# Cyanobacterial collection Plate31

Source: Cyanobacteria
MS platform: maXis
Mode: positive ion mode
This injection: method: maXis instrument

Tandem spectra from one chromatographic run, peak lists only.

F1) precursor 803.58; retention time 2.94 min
177.11:8 212.09:7 219.21:9 236.15:7 258.12:7 263.13:7 276.65:9 293.23:10 336.09:10 387.21:7 406.17:8 413.34:8 420.97:10 424.27:9 560.82:7 584.80:8 618.32:11 651.81:8 669.89:8 675.21:8 684.48:8 686.39:8 718.93:11 748.57:8 773.44:9 799.54:8 801.57:13 803.58:100

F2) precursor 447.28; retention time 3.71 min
47.38:6 111.04:5 159.65:5 177.07:5 177.11:5 190.10:5 194.09:5 265.16:6 284.12:6 292.15:8 293.15:5 295.20:36 296.20:8 318.19:5 319.94:5 345.26:6 345.95:5 351.21:5 355.83:5 377.26:6 379.25:5 384.71:5 391.27:5 399.31:6 409.20:6 425.14:6 445.31:6 447.28:100

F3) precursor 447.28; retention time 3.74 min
65.85:6 89.31:5 124.83:6 128.62:4 146.91:4 150.03:4 191.15:4 196.88:5 211.04:4 214.88:4 252.92:5 269.12:4 279.90:4 285.94:4 295.20:31 296.20:4 313.25:4 331.20:4 332.91:4 342.08:4 361.31:4 387.19:4 426.70:4 444.21:4 445.25:11 445.74:5 447.21:6 447.28:100

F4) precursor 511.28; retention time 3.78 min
82.92:3 126.97:3 134.46:4 153.10:3 193.17:3 213.07:3 222.10:3 243.72:3 249.38:3 285.88:3 287.18:3 293.14:4 294.15:4 300.36:3 312.78:3 315.16:3 320.42:4 353.63:3 359.20:36 360.20:9 361.20:3 387.47:3 413.54:3 420.10:4 455.81:3 475.30:3 486.40:4 511.28:100

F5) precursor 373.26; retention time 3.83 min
109.10:5 145.11:6 157.05:5 157.10:5 180.44:5 191.09:4 212.36:4 224.10:4 241.57:5 243.44:4 248.93:5 261.86:4 263.07:4 263.13:4 269.79:5 280.14:4 288.93:5 293.11:5 297.18:10 308.21:5 311.26:4 313.15:4 353.85:4 357.01:4 362.06:5 371.21:6 373.21:8 373.25:100

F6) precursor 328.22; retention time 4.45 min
64.10:7 67.22:6 105.06:6 113.75:8 135.04:8 201.42:7 216.10:8 243.95:5 274.09:8 285.28:9 286.19:5 310.21:6 325.17:6 326.21:4 328.17:7 328.23:100 328.29:10

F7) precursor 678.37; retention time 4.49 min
135.05:9 152.07:23 174.10:10 187.59:9 193.09:11 243.10:8 282.11:8 287.14:12 292.15:22 292.19:8 293.15:10 300.03:12 300.12:18 316.16:9 317.19:9 328.22:13 355.23:9 375.21:20 380.65:9 397.16:9 401.23:16 427.17:9 427.22:13 430.86:9 492.16:9 526.29:26 527.27:15 678.37:100

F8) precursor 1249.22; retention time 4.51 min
51.86:7 94.71:10 133.22:8 147.15:6 223.41:8 225.91:8 226.95:8 241.43:7 264.37:7 273.15:7 326.60:9 327.19:11 328.22:100 329.23:21 337.11:10 348.21:7 390.59:8 462.21:7 711.13:6 715.74:7 866.69:8 931.25:9 1085.16:7 1132.33:8 1136.75:7 1158.54:7 1161.27:6 1201.72:7

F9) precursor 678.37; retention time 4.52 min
85.71:6 161.12:6 169.10:6 177.11:5 196.09:6 210.15:10 228.02:6 230.67:6 247.15:6 279.60:5 282.11:7 292.15:21 293.15:11 300.01:5 317.19:6 328.22:10 373.21:5 383.21:6 401.24:14 427.67:6 499.16:6 510.85:7 526.29:17 527.30:9 582.32:7 640.00:6 656.65:6 678.37:100

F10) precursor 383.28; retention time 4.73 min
101.97:8 107.08:9 108.06:8 145.10:7 185.00:7 185.98:8 189.67:8 199.14:9 217.19:8 224.83:8 231.16:7 232.03:8 252.89:8 270.03:9 287.82:8 298.86:8 302.01:7 334.19:7 340.19:7 351.55:10 353.18:9 373.20:7 380.75:8 381.20:14 382.95:7 383.22:12 383.28:100 383.34:8

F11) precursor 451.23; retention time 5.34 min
97.98:9 102.42:10 141.07:6 162.02:7 164.93:7 178.07:8 225.02:7 309.08:8 314.28:6 317.06:8 320.56:7 321.20:7 331.00:6 356.89:6 365.19:7 367.11:7 385.11:8 398.11:9 428.14:7 429.19:4 435.00:7 451.13:8 451.23:100

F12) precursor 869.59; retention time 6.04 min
57.94:16 155.36:19 158.97:16 170.02:16 193.16:23 194.16:18 295.20:21 362.92:14 376.23:15 386.44:16 437.27:18 517.31:15 547.37:18 548.46:15 565.38:28 566.40:15 587.38:17 661.38:21 676.42:21 702.20:20 771.50:25 772.50:20 789.50:100 790.49:23 809.00:18 829.47:17 834.56:14 854.02:17
